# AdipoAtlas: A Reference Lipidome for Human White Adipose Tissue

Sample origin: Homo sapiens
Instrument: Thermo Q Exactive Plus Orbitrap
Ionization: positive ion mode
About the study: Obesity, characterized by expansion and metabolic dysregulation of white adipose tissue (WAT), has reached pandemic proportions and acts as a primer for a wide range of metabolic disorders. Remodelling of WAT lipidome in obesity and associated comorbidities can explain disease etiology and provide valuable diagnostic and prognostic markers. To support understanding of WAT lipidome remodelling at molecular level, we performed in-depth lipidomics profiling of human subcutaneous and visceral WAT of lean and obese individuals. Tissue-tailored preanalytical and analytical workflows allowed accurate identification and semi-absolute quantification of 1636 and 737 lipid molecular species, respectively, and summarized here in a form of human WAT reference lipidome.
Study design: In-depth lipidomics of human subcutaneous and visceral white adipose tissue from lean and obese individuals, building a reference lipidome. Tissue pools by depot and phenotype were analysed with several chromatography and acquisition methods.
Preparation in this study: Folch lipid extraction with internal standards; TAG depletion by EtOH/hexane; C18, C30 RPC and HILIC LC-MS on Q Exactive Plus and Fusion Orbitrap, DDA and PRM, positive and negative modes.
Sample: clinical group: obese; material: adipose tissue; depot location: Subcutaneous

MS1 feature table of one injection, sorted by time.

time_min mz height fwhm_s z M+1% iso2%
2.44 600.396 5.9e5 6 2 71 -
2.44 394.518 5.3e5 5 - - -
2.44 525.354 3.7e5 6 3 93 -
2.44 155.107 3.1e5 6 - - -
2.44 833.566 3.0e5 17 - - -
2.44 214.095 2.7e5 13 - - -
2.44 173.117 2.5e5 5 - - -
2.45 565.375 1.1e6 35 2 63 -
2.45 151.116 5.0e5 9 - - -
2.45 301.118 3.5e5 11 - - -
2.45 333.145 3.2e5 6 - - -
2.45 377.735 2.8e5 9 2 28 -
2.46 601.404 6.5e5 24 2 67 -
2.46 588.391 4.4e5 20 - - -
2.46 847.080 3.3e5 26 - - -
2.47 833.065 4.2e5 27 - - -
2.48 244.227 8.0e5 5 1 17 -
2.48 350.269 4.6e5 8 1 23 -
2.48 529.364 3.7e5 8 1 30 -
2.49 214.084 3.2e5 9 - - -
2.49 249.226 2.4e5 5 - - -
2.51 163.133 3.5e5 173 - - -
2.53 413.251 1.1e6 6 1 24 -
2.53 314.233 8.0e5 5 1 24 -
2.53 705.520 2.7e5 11 1 41 -
2.55 184.986 3.8e5 7 - - -
2.55 227.201 3.2e5 8 - - -
2.57 550.344 2.0e5 10 - - -
2.58 587.388 1.9e6 20 - - -
2.58 430.961 1.1e6 5 3 94 -
2.58 323.723 9.3e5 5 - - -
2.58 242.175 4.3e5 9 - - -
2.58 578.339 3.8e5 10 - - -
2.58 645.938 3.7e5 4 2 76 -
2.58 171.026 3.4e5 4 - - -
2.58 576.063 2.4e5 9 - - -
2.58 499.286 2.3e5 5 - - -
2.58 600.082 2.3e5 14 - - -
2.58 259.381 2.2e5 5 - - -
2.59 166.086 7.0e5 7 - - -
2.59 384.253 6.8e5 11 1 34 -
2.60 323.472 1.2e6 5 - - -
2.60 258.979 4.2e5 5 - - -
2.60 551.396 2.9e5 6 2 73 -
2.61 208.097 1.1e6 5 1 12 -
2.61 259.180 4.4e5 5 - - -
2.61 891.107 2.2e5 12 - - -
2.61 587.890 1.2e6 21 - - -
2.61 615.455 1.0e6 5 2 80 -
2.61 176.093 9.1e5 19 - - -
2.61 697.362 8.7e5 6 1 35 -
2.61 167.093 6.0e5 6 - - -
2.61 219.135 5.3e5 12 - - -
2.61 231.135 5.2e5 19 - - -
2.61 349.185 4.7e5 5 2 24 -
2.61 869.093 3.8e5 9 - - -
2.61 210.074 3.4e5 4 - - -
2.61 229.120 3.4e5 12 - - -
2.61 637.432 3.3e5 14 2 89 -
2.61 315.156 3.3e5 5 - - -
2.61 202.109 3.1e5 4 - - -
2.61 296.183 2.0e5 6 - - -
2.62 613.341 9.6e5 5 1 32 -
2.62 338.194 6.5e5 7 2 42 -
2.62 152.071 5.2e5 5 - - -
2.62 854.576 4.2e5 22 2 105 -
2.62 629.315 3.7e5 5 - - -
2.62 357.167 2.9e5 8 - - -
2.62 365.685 2.1e5 5 - - -
2.62 580.398 2.1e5 5 2 89 -
2.62 599.748 2.0e5 7 - - -
2.63 357.698 1.2e6 7 2 30 -
2.63 313.210 1.2e6 5 2 26 -
2.63 304.696 9.7e5 6 2 27 -
2.63 604.354 4.5e5 8 1 37 -
2.63 315.687 4.4e5 5 2 34 -
2.63 214.084 3.5e5 8 - - -
2.63 307.174 3.1e5 4 - - -
2.64 623.417 6.7e5 12 2 79 -
2.64 152.118 5.9e5 8 - - -
2.64 601.440 5.0e5 5 2 75 -
2.64 152.082 2.7e5 20 - - -
2.64 154.134 2.4e5 6 - - -
2.65 622.409 3.2e5 5 2 67 -
2.65 876.589 2.7e5 14 2 114 -
2.65 575.729 2.5e5 22 - - -
2.66 203.139 9.0e5 10 - - -
2.66 590.402 7.0e5 6 2 46 -
2.66 315.615 4.1e5 4 - - -
2.66 316.285 3.4e5 6 - - -
2.66 286.201 3.1e5 4 - - -
2.67 279.155 1.5e6 12 1 12 -
2.67 609.903 1.0e6 17 - - -
2.67 504.348 7.9e5 8 2 58 -
2.67 336.253 6.9e5 6 1 20 -
2.67 236.149 5.9e5 9 - - -
2.67 394.267 4.8e5 4 2 40 -
2.67 293.191 4.7e5 4 2 41 -
2.67 622.365 3.8e5 15 - - -
2.67 508.385 3.1e5 5 - - -
2.67 590.739 2.9e5 13 3 54 -
2.67 214.085 2.9e5 7 - - -
2.67 316.016 2.7e5 5 - - -
2.67 416.228 2.6e5 4 - - -
2.67 525.354 2.4e5 6 3 133 -
2.67 624.420 2.3e5 14 - - -
2.67 283.149 2.1e5 88 - - -
2.67 336.568 1.5e6 5 3 58 -
2.67 252.678 9.6e5 4 2 20 -
2.67 394.518 6.9e5 4 - - -
2.67 252.929 5.3e5 9 - - -
2.67 384.582 4.2e5 3 3 51 -
2.67 315.816 3.7e5 4 3 59 -
2.67 193.175 2.4e5 4 - - -
2.68 165.114 2.6e6 9 - - -
2.68 178.109 1.6e6 11 1 7 -
2.68 192.125 1.6e6 8 - - -
2.68 315.149 1.5e6 4 1 15 -
2.68 167.129 1.4e6 8 - - -
2.68 190.109 1.3e6 14 - - -
2.68 180.124 1.1e6 8 - - -
2.68 177.114 9.0e5 8 - - -
2.68 194.140 8.1e5 15 - - -
2.68 206.140 7.9e5 8 - - -
2.68 155.129 7.6e5 8 - - -
2.68 179.129 7.5e5 8 - - -
2.68 204.125 7.2e5 8 - - -
2.68 169.145 5.4e5 3 - - -
2.68 233.151 5.0e5 8 - - -
2.68 208.156 4.9e5 3 - - -
2.68 202.109 4.8e5 10 - - -
2.68 258.979 4.8e5 5 - - -
2.68 169.109 4.7e5 10 - - -
2.68 181.108 4.6e5 18 - - -
2.68 181.145 4.3e5 8 - - -
2.68 218.140 3.5e5 4 - - -
2.68 191.129 3.5e5 7 - - -
2.68 158.093 3.3e5 10 - - -
2.68 205.120 3.2e5 3 - - -
2.68 164.093 3.2e5 32 - - -
2.68 164.118 3.2e5 6 - - -
2.68 183.088 3.2e5 10 - - -
2.68 208.119 3.1e5 10 - - -
2.68 258.146 2.9e5 6 - - -
2.68 247.167 2.9e5 8 - - -
2.68 220.156 2.7e5 10 - - -
2.68 243.135 2.7e5 6 - - -
2.68 351.272 2.6e5 8 - - -
2.68 216.125 2.6e5 10 - - -
2.68 221.151 2.6e5 16 - - -
2.68 166.109 2.5e5 13 - - -
2.68 203.104 2.4e5 8 - - -
2.68 156.077 2.4e5 17 - - -
2.68 156.113 2.3e5 13 - - -
2.68 184.108 2.3e5 10 - - -
2.68 189.114 2.2e5 19 - - -
2.68 166.098 2.2e5 13 - - -
2.68 162.149 2.1e5 4 - - -
2.68 194.104 2.1e5 12 - - -
2.68 672.453 2.0e5 9 - - -
2.68 260.162 2.0e5 10 - - -
2.68 209.103 2.0e5 8 - - -
2.68 222.135 2.0e5 13 - - -
2.68 220.119 2.0e5 16 - - -
2.69 339.188 1.8e6 12 1 16 -
2.69 323.472 1.1e6 4 2 32 -
2.69 254.175 6.3e5 4 - - -
2.69 289.286 4.6e5 2 - - -
2.69 249.219 3.3e5 4 - - -
2.69 890.605 3.1e5 5 - - -
2.69 478.975 2.4e5 3 - - -
2.70 406.203 2.1e6 4 1 32 -
2.70 270.279 2.0e6 7 1 19 -
2.70 214.096 2.8e5 6 - - -
2.70 188.093 2.2e5 6 - - -
2.70 214.180 2.0e5 5 - - -
2.71 361.169 1.4e6 14 1 18 -
2.71 350.269 1.2e6 7 - - -
2.71 302.305 1.0e6 6 1 22 -
2.71 414.337 3.8e5 4 1 35 -
2.71 310.272 3.4e5 7 - - -
2.71 256.264 2.7e5 12 - - -
2.71 314.305 2.0e5 8 - - -
2.71 386.399 2.0e5 21 - - -
2.72 609.401 1.4e6 20 1 33 -
2.72 249.031 9.6e5 9 - - -
2.72 399.246 6.8e5 8 2 41 -
2.72 231.021 6.8e5 10 - - -
2.72 267.042 3.2e5 8 - - -
2.72 233.054 2.1e5 9 - - -
2.73 362.759 1.7e6 5 2 41 -
2.73 242.175 1.5e6 5 3 35 -
2.73 208.005 1.0e6 10 - - -
2.73 280.227 7.5e5 4 1 21 -
2.73 244.227 6.2e5 4 1 20 -
2.73 226.015 5.6e5 9 - - -
2.73 659.445 2.8e5 8 - - -
2.74 163.098 1.7e6 5 1 11 -
2.74 167.093 4.6e5 8 - - -
2.74 154.985 4.5e5 8 - - -
2.74 165.077 4.4e5 6 - - -
2.74 179.093 3.8e5 5 - - -
2.74 150.103 2.4e5 12 - - -
2.74 312.290 2.0e5 5 - - -
2.74 409.153 2.0e5 4 - - -
2.74 161.082 6.2e5 3 - - -
2.74 337.237 2.8e5 10 - - -
2.74 196.156 2.7e5 6 - - -
2.74 193.144 2.1e5 10 - - -
2.74 200.093 2.1e5 5 - - -
2.74 213.077 2.1e5 124 - - -
2.74 251.064 2.0e5 12 - - -
2.75 224.114 2.0e6 5 1 11 -
2.75 214.084 4.1e5 11 - - -
2.75 374.263 2.8e5 6 1 31 -
2.75 171.102 2.1e5 82 - - -
2.76 189.994 7.8e5 9 - - -
2.76 248.994 3.1e5 9 - - -
2.76 316.212 2.8e5 10 - - -
2.76 368.226 2.2e5 9 - - -
2.77 418.343 3.2e5 4 - - -
2.78 214.095 3.4e5 20 - - -
2.80 292.248 9.4e5 4 1 14 -
2.80 480.353 4.6e5 7 1 29 -
2.80 218.140 2.2e5 6 - - -
2.80 485.309 2.0e5 7 - - -
2.80 414.431 2.7e5 27 1 32 -
2.83 221.170 6.1e5 13 - - -
2.84 242.186 4.4e5 7 - - -
2.87 637.970 2.4e5 10 2 57 -
2.87 334.238 1.4e6 7 1 19 -
2.88 192.113 4.9e5 6 - - -
2.88 202.109 2.9e5 3 - - -
2.89 326.269 2.3e5 13 - - -
2.90 312.253 4.3e5 16 - - -
2.90 637.469 4.1e5 8 - - -
2.90 292.264 2.3e5 5 - - -
2.93 290.269 6.8e5 8 1 16 -
2.93 298.238 3.5e5 22 1 22 -
2.93 244.227 5.0e5 5 1 18 -
2.93 214.085 4.0e5 7 - - -
2.94 152.107 4.1e5 6 - - -
2.95 318.279 6.7e5 4 1 19 -
2.96 374.263 4.4e5 5 1 35 -
3.00 214.084 3.6e5 11 - - -
3.01 214.095 3.2e5 9 - - -
3.01 276.196 2.1e5 49 - - -
3.04 242.175 8.6e5 6 3 54 -
3.05 692.406 9.7e5 11 1 40 7
3.05 362.759 7.9e5 7 2 46 -
3.05 355.722 6.7e5 10 2 27 -
3.05 347.209 2.8e5 10 - - -
3.05 206.140 2.2e5 8 - - -
3.06 284.222 5.4e5 30 1 21 -
3.06 198.997 2.1e5 18 - - -
3.06 368.720 1.3e6 21 - - -
3.07 355.220 1.8e6 10 1 10 -
3.07 335.724 1.0e6 20 - - -
3.07 346.707 6.6e5 10 - - -
3.07 378.236 5.3e5 19 2 26 -
3.07 270.206 2.0e5 34 - - -
3.08 326.709 1.4e6 19 - - -
3.08 336.226 2.0e5 15 - - -
3.09 188.092 7.3e5 8 1 11 -
3.10 736.433 1.1e6 19 1 43 10
3.10 231.021 7.1e5 9 - - -
3.10 653.415 5.3e5 17 - - -
3.10 379.711 4.0e5 16 - - -
3.10 250.119 4.0e5 26 - - -
3.10 248.994 2.3e5 12 - - -
3.10 233.054 2.2e5 9 - - -
3.11 741.388 2.0e5 15 - - -
3.12 267.042 3.1e5 12 - - -
3.12 313.210 2.0e5 6 - - -
3.13 608.386 2.3e6 9 1 29 -
3.13 550.629 1.0e6 7 1 39 9
3.14 383.214 1.1e6 20 - - -
3.14 369.222 4.5e5 21 - - -
3.15 221.672 7.1e5 3 - - -
3.17 262.238 2.9e5 9 - - -
3.18 323.181 1.1e6 20 - - -
3.19 522.598 1.2e6 6 1 38 9
3.19 199.006 2.3e5 13 - - -
3.19 155.047 2.0e5 11 - - -
3.19 177.055 8.3e5 297 - - -
3.19 441.333 4.9e5 6 1 27 -
3.19 205.086 2.0e5 51 - - -
3.20 405.196 6.5e5 19 1 18 -
3.20 400.358 5.9e5 17 1 30 -
3.20 659.445 2.2e5 34 - - -
3.21 290.248 8.5e5 5 1 22 -
3.21 244.264 8.2e5 5 1 20 -
3.21 494.566 7.7e5 5 1 43 -
3.24 302.196 2.6e6 6 1 19 -
3.24 228.232 5.7e5 7 1 17 -
3.25 343.332 2.6e5 7 - - -
3.25 151.098 1.2e6 12 1 8 -
3.25 163.098 9.0e5 8 - - -
3.25 178.109 6.5e5 10 - - -
3.25 190.109 5.1e5 9 - - -
3.25 176.093 3.7e5 14 - - -
3.25 180.124 2.7e5 13 - - -
3.25 231.135 2.2e5 7 - - -
3.25 198.997 2.2e5 17 - - -
3.26 153.114 1.1e6 13 - - -
3.26 165.114 9.0e5 13 - - -
3.26 214.095 3.0e5 18 - - -
3.26 203.139 2.7e5 9 - - -
3.28 280.176 2.5e5 18 - - -
3.28 206.992 2.1e5 40 - - -
3.29 167.129 4.2e5 8 - - -
3.29 179.129 2.7e5 8 - - -
3.29 206.140 2.5e5 7 - - -
3.31 368.425 5.9e5 5 1 29 -
3.31 174.957 2.9e5 51 - - -
3.31 480.353 2.6e5 10 1 33 -
3.31 201.002 2.5e5 48 - - -
3.32 244.227 4.2e5 11 - - -
3.32 421.259 2.2e5 24 - - -
3.34 202.014 2.6e5 48 - - -
3.36 242.284 1.1e6 5 1 20 -
3.37 184.170 7.1e5 6 - - -
3.38 326.233 3.7e5 6 - - -
3.38 199.006 2.5e5 20 - - -
3.38 206.175 2.4e6 7 1 12 -
3.39 201.997 6.7e5 57 - - -
3.39 645.931 4.1e5 21 - - -
3.39 198.997 2.5e5 16 - - -
3.40 162.969 1.3e6 45 - - -
3.40 214.084 4.2e5 18 - - -
3.40 181.979 1.9e5 17 - - -
3.42 214.095 3.2e5 11 - - -
3.43 234.206 4.1e5 9 - - -
3.44 151.098 8.8e5 6 - - -
3.44 452.322 8.7e5 11 1 24 -
3.44 645.430 5.1e5 25 - - -
3.44 457.277 4.6e5 8 - - -
3.44 163.969 3.4e5 51 - - -
3.44 341.255 1.2e6 9 1 20 -
3.44 284.295 5.4e5 7 - - -
3.44 184.003 3.5e5 32 - - -
3.44 198.997 3.0e5 8 - - -
3.44 282.014 2.4e5 26 - - -
3.44 222.055 2.4e5 3 - - -
3.44 391.284 2.2e5 59 - - -
3.45 517.412 4.5e5 5 1 37 -
3.46 637.468 2.4e5 9 - - -
3.46 299.244 2.3e5 6 - - -
3.46 160.987 2.2e5 21 - - -
3.47 214.253 2.3e6 6 1 18 -
3.47 161.968 1.1e6 46 - - -
3.47 201.976 2.9e5 51 - - -
3.47 659.482 2.7e5 13 - - -
3.48 614.423 2.1e5 12 - - -
3.49 200.023 3.2e5 33 - - -
3.50 256.965 2.6e5 23 - - -
3.51 652.411 2.0e6 10 - - -
3.51 322.956 3.4e5 34 - - -
3.51 318.196 2.9e5 8 - - -
3.51 337.170 2.0e5 7 - - -
3.52 211.012 2.7e6 70 - - -
3.52 202.994 2.0e6 57 - - -
3.52 632.417 4.8e5 22 - - -
3.52 327.211 4.6e5 9 2 25 -
3.52 315.964 4.4e5 27 - - -
3.53 177.981 1.9e6 56 - - -
3.53 214.095 3.0e5 9 - - -
3.53 297.942 2.7e5 28 - - -
3.53 337.700 2.7e5 7 2 33 -
3.53 445.390 2.6e5 6 - - -
3.53 605.080 2.4e5 19 3 108 -
3.53 274.975 2.0e5 23 - - -
3.54 192.124 4.7e5 6 - - -
3.54 167.129 4.6e5 4 - - -
3.54 316.962 2.2e5 30 - - -
3.54 194.140 2.1e5 6 - - -
3.54 300.024 2.1e5 25 - - -
3.55 631.414 1.5e6 45 - - -
3.55 151.098 1.2e6 2 - - -
3.55 153.114 9.0e5 2 - - -
3.55 165.114 7.1e5 2 - - -
3.55 178.109 5.3e5 4 - - -
3.55 297.991 4.1e5 25 - - -
3.55 180.124 2.6e5 4 - - -
3.55 198.996 2.3e5 10 - - -
3.55 657.367 2.1e5 8 - - -
3.55 217.120 2.0e5 7 - - -
3.57 214.085 4.4e5 7 - - -
3.57 631.916 9.5e5 31 - - -
3.58 228.232 1.9e6 7 1 16 -
3.58 158.978 8.5e5 68 - - -
3.59 176.023 2.1e6 43 - - -
3.59 667.944 4.2e5 50 - - -
3.60 388.394 5.2e5 5 1 26 -
3.60 475.326 4.0e5 27 - - -
3.60 201.002 2.8e5 5 - - -
3.61 681.458 2.4e5 23 - - -
3.63 219.174 1.5e6 8 1 17 -
3.63 298.347 1.3e6 6 1 18 -
3.63 401.724 3.5e5 25 - - -
